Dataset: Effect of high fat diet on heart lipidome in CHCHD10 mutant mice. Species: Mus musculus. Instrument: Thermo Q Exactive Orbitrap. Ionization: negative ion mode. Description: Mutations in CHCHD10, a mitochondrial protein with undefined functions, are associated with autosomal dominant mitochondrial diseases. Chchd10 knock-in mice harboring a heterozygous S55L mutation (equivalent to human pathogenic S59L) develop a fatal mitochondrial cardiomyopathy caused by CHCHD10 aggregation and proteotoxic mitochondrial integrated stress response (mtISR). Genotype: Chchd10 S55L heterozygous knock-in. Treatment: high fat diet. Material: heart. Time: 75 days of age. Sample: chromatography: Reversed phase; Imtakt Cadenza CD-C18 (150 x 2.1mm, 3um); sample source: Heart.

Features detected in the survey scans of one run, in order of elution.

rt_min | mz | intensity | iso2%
16.53 | 896.5531 | 4.3e5 | -
16.53 | 747.4961 | 4.1e5 | -
16.53 | 845.5553 | 2.3e5 | -
16.53 | 207.6352 | 1.7e5 | -
16.55 | 671.4652 | 4.7e5 | -
16.55 | 1564.1977 | 4.2e5 | 48
16.55 | 759.5181 | 3.1e5 | -
16.55 | 878.5319 | 1.8e5 | -
16.57 | 910.5203 | 2.0e5 | -
16.57 | 206.7682 | 1.4e5 | -
16.59 | 206.6428 | 5.0e5 | -
16.59 | 1558.1020 | 2.3e5 | -
16.59 | 206.8938 | 2.2e5 | -
16.59 | 827.1898 | 2.2e5 | -
16.61 | 723.4968 | 2.5e5 | -
16.61 | 825.9509 | 2.0e5 | -
16.63 | 213.8257 | 2.5e5 | -
16.65 | 842.5470 | 4.7e5 | -
16.67 | 869.5686 | 3.3e5 | -
16.68 | 886.2485 | 4.8e5 | -
16.68 | 821.5358 | 4.6e5 | -
16.68 | 221.6408 | 4.4e5 | -
16.68 | 793.5566 | 4.2e5 | -
16.68 | 1193.7522 | 3.6e5 | -
16.68 | 884.8759 | 3.2e5 | -
16.68 | 732.4963 | 2.8e5 | -
16.70 | 1015.5096 | 2.8e5 | -
16.70 | 221.2669 | 1.4e5 | -
16.72 | 885.4082 | 4.4e5 | -
16.74 | 792.5516 | 4.6e5 | -
16.74 | 856.5891 | 3.4e5 | -
16.74 | 969.5101 | 3.2e5 | -
16.74 | 221.5154 | 2.2e5 | -
16.76 | 231.9311 | 3.7e5 | -
16.76 | 887.2514 | 2.7e5 | -
16.78 | 864.5753 | 2.2e5 | -
16.80 | 1466.9731 | 2.1e5 | -
16.80 | 892.4647 | 1.9e5 | -
16.80 | 205.1478 | 1.4e5 | -
16.82 | 825.5056 | 2.3e5 | -
16.82 | 1225.7793 | 2.3e5 | -
16.84 | 1596.1004 | 4.1e5 | -
16.84 | 311.1684 | 3.3e5 | -
16.84 | 1226.7782 | 2.8e5 | -
16.84 | 559.4729 | 2.0e5 | -
16.86 | 1565.9611 | 3.5e5 | -
16.86 | 219.0140 | 1.8e5 | -
16.86 | 872.4841 | 1.6e5 | -
16.88 | 918.4816 | 2.9e5 | -
16.89 | 758.5128 | 4.4e5 | 86
16.89 | 851.5206 | 3.1e5 | -
16.91 | 902.5540 | 3.7e5 | -
16.91 | 854.5324 | 1.4e5 | -
16.93 | 1584.1202 | 2.7e5 | -
16.93 | 659.5139 | 2.3e5 | -
16.93 | 932.5197 | 2.1e5 | -
16.93 | 1219.7698 | 1.8e5 | -
16.95 | 200.8933 | 2.4e5 | -
16.97 | 200.7680 | 1.0e5 | -
16.97 | 587.3276 | 8.5e4 | -
16.99 | 929.5365 | 3.9e5 | -
16.99 | 802.6616 | 3.9e5 | -
16.99 | 1537.0557 | 2.6e5 | -
16.99 | 699.4957 | 2.0e5 | -
17.01 | 744.5466 | 2.7e5 | -
17.03 | 746.9775 | 8.2e4 | -
17.05 | 1559.0537 | 3.0e5 | -
17.05 | 904.6080 | 2.4e5 | -
17.05 | 1574.1020 | 2.1e5 | -
17.05 | 203.8555 | 7.5e4 | -
17.05 | 215.3899 | 5.6e4 | -
17.07 | 821.5533 | 2.7e5 | -
17.07 | 202.6351 | 4.6e4 | -
17.09 | 207.1465 | 2.4e5 | -
17.09 | 829.5138 | 2.2e5 | -
17.10 | 751.5302 | 2.9e5 | -
17.10 | 930.5403 | 2.1e5 | -
17.10 | 207.3975 | 1.0e5 | -
17.12 | 873.5515 | 2.2e5 | -
17.12 | 849.5488 | 1.3e5 | -
17.12 | 938.5363 | 1.1e5 | -
17.12 | 753.5413 | 5.2e4 | -
17.14 | 958.5324 | 2.1e5 | -
17.14 | 912.5332 | 1.9e5 | -
17.14 | 880.5493 | 1.8e5 | -
17.14 | 847.4416 | 1.3e5 | -
17.14 | 1266.9822 | 1.2e5 | -
17.16 | 953.5373 | 2.6e5 | 38
17.16 | 271.2280 | 3.9e4 | -
17.18 | 964.5504 | 1.8e5 | -
17.18 | 859.5284 | 1.7e5 | -
17.18 | 894.5462 | 1.6e5 | -
17.18 | 909.5488 | 1.1e5 | -
17.18 | 1219.7656 | 7.4e4 | -
17.18 | 326.1877 | 7.3e4 | -
17.18 | 771.5152 | 6.9e4 | -
17.20 | 840.5763 | 3.8e5 | -
17.20 | 689.5581 | 1.3e5 | -
17.20 | 831.5012 | 1.2e5 | -
17.20 | 312.1718 | 7.2e4 | -
17.20 | 883.4943 | 6.4e4 | -
17.22 | 688.4932 | 3.6e5 | -
17.22 | 817.5712 | 1.3e5 | -
17.22 | 1521.0698 | 1.2e5 | -
17.22 | 766.5708 | 9.6e4 | -
17.22 | 562.4927 | 8.0e4 | -
17.24 | 823.4862 | 2.2e5 | -
17.24 | 946.5799 | 1.0e5 | -
17.24 | 1503.0236 | 7.8e4 | -
17.24 | 752.5242 | 4.1e4 | -
17.26 | 1496.0688 | 3.2e5 | 51
17.26 | 801.5035 | 2.6e5 | -
17.26 | 874.4836 | 1.6e5 | -
17.26 | 1426.8438 | 1.5e5 | -
17.26 | 1551.0415 | 1.4e5 | -
17.26 | 1487.0315 | 1.4e5 | -
17.26 | 1500.0018 | 1.1e5 | -
17.26 | 1443.0871 | 1.1e5 | -
17.26 | 1576.0500 | 1.0e5 | -
17.26 | 925.5934 | 9.1e4 | -
17.26 | 690.5617 | 8.4e4 | -
17.26 | 340.2030 | 4.3e4 | -
17.28 | 1530.0894 | 5.2e5 | -
17.28 | 823.5494 | 2.8e5 | -
17.28 | 895.5761 | 2.3e5 | -
17.28 | 708.4979 | 2.0e5 | -
17.28 | 899.5658 | 1.9e5 | -
17.28 | 1564.0581 | 8.6e4 | -
17.30 | 822.4713 | 2.5e5 | -
17.30 | 868.4651 | 1.9e5 | -
17.32 | 1556.1061 | 3.9e5 | 78
17.32 | 1513.0475 | 2.3e5 | -
17.32 | 1526.0369 | 2.2e5 | -
17.32 | 696.4981 | 1.7e5 | -
17.32 | 905.6121 | 1.6e5 | -
17.33 | 1523.0891 | 5.1e5 | 20
17.33 | 1582.1118 | 2.3e5 | -
17.33 | 937.5835 | 1.2e5 | -
17.33 | 930.5834 | 1.2e5 | -
17.33 | 982.5350 | 1.1e5 | -
17.33 | 213.1471 | 6.1e4 | -
17.35 | 744.5644 | 4.9e5 | -
17.35 | 869.5664 | 4.7e5 | -
17.35 | 1539.0606 | 3.2e5 | 41
17.35 | 842.5495 | 3.0e5 | 51
17.35 | 794.5673 | 1.2e5 | -
17.35 | 1581.1070 | 9.0e4 | -
17.35 | 1492.1177 | 8.6e4 | -
17.35 | 201.6905 | 4.4e4 | -
17.37 | 561.5230 | 3.6e5 | -
17.37 | 793.5534 | 3.1e5 | -
17.37 | 1552.0454 | 2.9e5 | 95
17.37 | 776.5225 | 2.9e5 | -
17.37 | 848.4855 | 2.3e5 | -
17.37 | 578.5132 | 2.0e5 | -
17.37 | 763.9664 | 1.6e5 | -
17.37 | 967.0163 | 1.3e5 | -
17.37 | 912.4556 | 1.1e5 | -
17.39 | 894.4815 | 2.4e5 | -
17.39 | 951.6073 | 1.3e5 | -
17.39 | 303.2328 | 4.5e4 | -
17.39 | 235.9260 | 4.0e4 | -
17.41 | 1517.1297 | 4.7e5 | 38
17.41 | 832.5886 | 1.7e5 | -
17.41 | 850.5053 | 6.7e4 | -
17.41 | 217.7333 | 4.9e4 | -
17.43 | 793.6084 | 3.7e5 | -
17.43 | 827.5202 | 3.3e5 | -
17.43 | 737.5828 | 2.0e5 | -
17.43 | 814.5930 | 1.5e5 | -
17.43 | 958.5198 | 1.4e5 | -
17.43 | 1599.1172 | 1.1e5 | -
17.45 | 799.5524 | 4.4e5 | -
17.45 | 865.5920 | 3.3e5 | -
17.45 | 734.5130 | 1.6e5 | -
17.45 | 787.5707 | 1.5e5 | -
17.45 | 769.5445 | 1.4e5 | -
17.45 | 847.5714 | 5.0e4 | -
17.47 | 1556.0904 | 2.2e5 | -
17.47 | 1165.9890 | 2.0e5 | -
17.47 | 1594.1368 | 1.4e5 | -
17.49 | 887.4753 | 4.9e5 | -
17.49 | 887.4932 | 3.9e5 | -
17.49 | 887.4494 | 1.7e5 | -
17.49 | 221.8940 | 1.6e5 | -
17.49 | 971.5282 | 1.3e5 | -
17.49 | 871.5835 | 1.3e5 | -
17.49 | 898.5707 | 1.1e5 | -
17.49 | 951.4580 | 9.6e4 | -
17.49 | 954.5095 | 9.3e4 | -
17.49 | 205.6539 | 7.7e4 | -
17.49 | 222.1450 | 7.3e4 | -
17.49 | 571.4692 | 4.6e4 | -
17.51 | 878.5532 | 5.2e5 | 23
17.51 | 231.9315 | 3.5e5 | -
17.51 | 750.5412 | 2.3e5 | -
17.51 | 800.5431 | 2.1e5 | -
17.51 | 954.0091 | 1.7e5 | -
17.51 | 856.5110 | 1.6e5 | -
17.53 | 857.5125 | 1.5e5 | -
17.53 | 908.5654 | 1.4e5 | -
17.53 | 554.4789 | 1.1e5 | -
17.53 | 1017.5243 | 8.9e4 | -
17.55 | 945.5100 | 4.0e5 | -
17.55 | 904.5693 | 4.0e5 | -
17.55 | 839.5926 | 3.9e5 | -
17.55 | 909.5691 | 1.4e5 | -
17.55 | 769.5573 | 1.3e5 | -
17.55 | 1566.9630 | 1.1e5 | -
17.56 | 867.5949 | 4.2e5 | -
17.56 | 848.5817 | 2.1e5 | -
17.56 | 1275.7513 | 1.8e5 | -
17.56 | 1507.0853 | 1.7e5 | -
17.56 | 1499.0943 | 1.4e5 | -
17.56 | 857.5665 | 1.1e5 | -
17.56 | 864.5701 | 1.0e5 | -
17.56 | 346.0554 | 8.0e4 | -
17.56 | 309.1709 | 4.7e4 | -
17.58 | 1480.0398 | 2.4e5 | -
17.58 | 219.0142 | 1.4e5 | -
17.58 | 761.5323 | 1.3e5 | -
17.58 | 294.1788 | 1.0e5 | -
17.58 | 602.8917 | 9.0e4 | -
17.60 | 1430.0215 | 2.9e5 | -
17.60 | 801.5676 | 2.8e5 | -
17.60 | 1536.0405 | 2.4e5 | -
17.60 | 1259.7995 | 2.4e5 | -
17.60 | 1542.0944 | 1.9e5 | -
17.60 | 1533.0996 | 1.1e5 | -
17.60 | 481.3323 | 9.7e4 | -
17.60 | 632.8867 | 9.0e4 | -
17.62 | 1513.0445 | 4.9e5 | -
17.62 | 831.4881 | 3.4e5 | -
17.62 | 1538.0944 | 3.3e5 | -
17.62 | 339.1998 | 2.7e5 | -
17.62 | 882.4878 | 2.4e5 | -
17.62 | 1484.0097 | 1.7e5 | 76
17.62 | 1504.0728 | 1.7e5 | -
17.62 | 736.5518 | 1.4e5 | -
17.62 | 821.5528 | 1.2e5 | -
17.62 | 459.3273 | 7.1e4 | -
17.62 | 265.1477 | 5.7e4 | -
17.64 | 1530.0886 | 3.4e5 | 63
17.64 | 868.5997 | 1.2e5 | -
17.64 | 804.4713 | 1.1e5 | -
17.66 | 787.5969 | 4.9e5 | -
17.66 | 1516.0130 | 3.7e5 | 58
17.66 | 830.4770 | 3.4e5 | -
17.66 | 1525.0437 | 2.7e5 | -
17.66 | 934.6042 | 2.6e5 | -
17.66 | 1249.7793 | 2.2e5 | -
17.66 | 1456.0387 | 2.1e5 | -
17.66 | 473.2821 | 1.6e5 | -
17.66 | 279.2326 | 4.7e4 | -
17.68 | 1512.0436 | 4.6e5 | -
17.68 | 876.4724 | 3.3e5 | -
17.68 | 933.4462 | 2.9e5 | -
17.68 | 933.5986 | 2.2e5 | -
17.68 | 844.4877 | 2.1e5 | -
17.68 | 846.4382 | 1.8e5 | -
17.68 | 570.4660 | 1.7e5 | -
17.70 | 1584.0636 | 4.9e5 | 84
17.70 | 325.1843 | 4.1e5 | -
17.70 | 215.0096 | 2.8e5 | -
17.70 | 1560.0624 | 2.5e5 | 75
17.70 | 1510.0249 | 2.2e5 | -
17.70 | 859.5284 | 1.9e5 | -
17.70 | 561.4888 | 1.7e5 | -
17.70 | 327.2324 | 1.6e5 | -
17.70 | 748.0619 | 1.5e5 | -
17.70 | 232.3695 | 7.6e4 | -
17.70 | 232.3645 | 7.2e4 | -
17.72 | 1482.0509 | 2.7e5 | -
17.72 | 1266.9829 | 1.2e5 | -
17.74 | 872.5752 | 2.0e5 | -
17.76 | 293.1759 | 4.3e5 | -
17.76 | 1587.0791 | 3.0e5 | -
17.76 | 791.5923 | 2.6e5 | -
17.76 | 297.1527 | 2.2e5 | -
17.76 | 634.8822 | 1.6e5 | -
17.78 | 311.1687 | 4.3e5 | -
17.78 | 1542.0260 | 2.7e5 | 81
17.78 | 902.4856 | 2.1e5 | -
17.78 | 908.5047 | 2.0e5 | -
17.78 | 236.1050 | 1.3e5 | -
17.78 | 690.0069 | 1.0e5 | -
17.78 | 211.8246 | 4.8e4 | -
17.79 | 1540.1114 | 4.0e5 | 51
17.79 | 857.5056 | 2.8e5 | -
17.79 | 856.4921 | 2.3e5 | -
17.79 | 794.5350 | 2.2e5 | -
17.79 | 872.4530 | 2.2e5 | -
17.79 | 1569.0475 | 1.7e5 | -
17.79 | 870.5033 | 1.7e5 | -
17.79 | 851.5651 | 1.7e5 | -
17.79 | 773.1026 | 1.5e5 | -
17.79 | 960.4657 | 1.3e5 | -
17.79 | 602.8911 | 1.0e5 | -
17.79 | 379.2684 | 6.5e4 | -
17.79 | 535.4730 | 5.0e4 | -
17.81 | 952.5914 | 4.2e5 | -
17.81 | 1556.1032 | 2.6e5 | 45
17.81 | 1566.1237 | 2.2e5 | -
17.81 | 875.5645 | 2.0e5 | -
17.81 | 771.9604 | 1.4e5 | -
17.81 | 959.6153 | 1.4e5 | -
17.81 | 844.5982 | 1.3e5 | -
17.81 | 326.1875 | 1.2e5 | -
17.81 | 221.1542 | 1.0e5 | -
17.81 | 481.3321 | 9.8e4 | -
17.81 | 789.5736 | 9.6e4 | -
17.83 | 849.5870 | 2.3e5 | -
17.83 | 1544.1081 | 1.6e5 | -
17.83 | 906.5843 | 1.3e5 | -
17.83 | 753.5253 | 1.3e5 | -
17.83 | 884.5645 | 1.2e5 | -
17.83 | 835.5685 | 1.2e5 | -
17.85 | 823.5516 | 1.7e5 | -
17.85 | 205.7535 | 1.1e5 | -
17.85 | 821.5573 | 1.0e5 | -
17.87 | 824.5451 | 2.3e5 | -
17.87 | 762.5670 | 1.1e5 | -
17.89 | 848.5833 | 3.9e5 | -
17.89 | 752.5243 | 3.0e5 | -
17.89 | 930.5606 | 2.9e5 | -
17.89 | 844.5636 | 1.8e5 | -
17.91 | 922.5802 | 5.2e5 | -
17.91 | 1574.1172 | 3.9e5 | 53
17.91 | 963.5603 | 3.3e5 | -
17.91 | 794.5710 | 2.9e5 | -
17.91 | 921.6000 | 1.5e5 | -
17.91 | 233.1544 | 1.4e5 | -
17.93 | 219.9016 | 3.6e5 | -
17.93 | 647.4659 | 2.5e5 | -
17.93 | 1548.1006 | 1.3e5 | -
17.93 | 220.1525 | 6.9e4 | -
17.95 | 219.7761 | 1.4e5 | -
17.95 | 1069.5187 | 5.6e4 | -
17.97 | 1008.5507 | 4.4e5 | -
17.97 | 962.5549 | 3.7e5 | -
17.97 | 1083.5714 | 1.8e5 | -
17.97 | 636.2776 | 1.5e5 | -
17.97 | 981.5682 | 1.5e5 | -
17.97 | 1019.6705 | 1.3e5 | -
17.97 | 312.1718 | 4.7e4 | -
17.99 | 832.5130 | 4.8e5 | -
17.99 | 883.6059 | 3.2e5 | -
17.99 | 1026.5245 | 1.5e5 | 59
17.99 | 219.5278 | 9.6e4 | -
18.01 | 640.6252 | 1.6e5 | -
18.02 | 949.5887 | 1.4e5 | -
18.04 | 1014.5661 | 2.3e5 | -
18.04 | 743.5348 | 2.0e5 | -
18.04 | 824.5826 | 1.3e5 | -
18.04 | 818.5311 | 1.2e5 | -
18.04 | 1476.0863 | 1.1e5 | -
18.06 | 777.5399 | 5.4e5 | -
18.06 | 862.5978 | 3.6e5 | -
18.06 | 842.5310 | 2.0e5 | -
18.06 | 1501.0965 | 1.7e5 | -
18.06 | 1539.0622 | 1.2e5 | -
18.06 | 815.5043 | 1.2e5 | -
18.06 | 690.0054 | 1.0e5 | -
18.06 | 1566.9679 | 7.2e4 | -
18.08 | 231.9313 | 1.7e5 | -
18.08 | 808.5108 | 1.1e5 | -
18.08 | 911.5662 | 1.0e5 | -
18.08 | 1507.0698 | 9.4e4 | -
18.08 | 1209.7818 | 9.1e4 | -
18.08 | 326.1871 | 8.1e4 | -
18.08 | 299.2587 | 4.0e4 | -
18.10 | 650.9495 | 1.1e5 | -
18.10 | 634.8814 | 1.0e5 | -
18.10 | 695.9958 | 8.7e4 | -
18.12 | 1514.0539 | 3.7e5 | 59
18.12 | 1433.0731 | 3.0e5 | 51
18.12 | 904.5687 | 1.9e5 | -
18.12 | 858.4881 | 1.6e5 | -
18.12 | 909.4466 | 1.6e5 | -
18.12 | 1488.0408 | 1.5e5 | -
18.12 | 1465.0476 | 1.3e5 | -
18.12 | 473.2824 | 1.1e5 | -
18.12 | 235.9258 | 9.4e4 | -
18.12 | 379.2682 | 9.0e4 | -
18.14 | 785.5090 | 3.9e5 | -
18.14 | 807.4899 | 2.5e5 | -
18.14 | 814.5015 | 2.0e5 | -
18.14 | 1470.0302 | 1.8e5 | -
18.14 | 909.5985 | 1.8e5 | -
18.14 | 806.4753 | 1.6e5 | -
18.14 | 852.4709 | 1.6e5 | -
18.14 | 850.5955 | 1.6e5 | -
18.14 | 723.0255 | 1.5e5 | -
18.14 | 1477.0453 | 1.4e5 | -
18.14 | 914.5390 | 1.3e5 | -
18.14 | 1295.8209 | 1.2e5 | -
18.14 | 1469.0187 | 1.2e5 | -
18.14 | 481.3324 | 4.8e4 | -
18.16 | 906.6223 | 2.4e5 | -
18.16 | 1562.0792 | 2.1e5 | -
